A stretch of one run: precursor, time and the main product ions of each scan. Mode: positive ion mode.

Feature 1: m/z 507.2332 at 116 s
82.9277=2,153.9575=1,166.0863=100,182.0934=2,205.9421=1,207.0640=1,208.0588=1,267.2228=1,326.1599=18,328.1695=2,342.1546=37,507.2339=4

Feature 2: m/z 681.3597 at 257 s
137.0592=1,340.1753=51,342.1908=100,681.3589=13

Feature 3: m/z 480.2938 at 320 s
52.0277=1,82.9154=1,97.0282=1,104.1071=1,128.9376=1,144.1018=4,149.9171=1,177.0551=2,184.0739=2,251.1249=2,252.1567=14,260.0926=1,281.1712=2,336.8741=1,336.9072=2,338.0812=2,347.1964=1,366.2246=15,395.2440=2,462.2872=1,463.1260=1,480.2937=100

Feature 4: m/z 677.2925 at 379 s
51.9015=1,86.0970=3,120.0810=9,185.0710=6,191.1185=1,219.1134=2,287.1167=10,315.1127=100,346.1034=5,351.0328=1,386.1494=11,414.1651=2,465.1774=3,475.1599=13,493.1708=8,499.2332=3,564.2084=5

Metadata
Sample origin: Crotalaria sagittalis
MS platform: Orbitrap Fusion
Setting: botanical garden, adult live plants
Dataset: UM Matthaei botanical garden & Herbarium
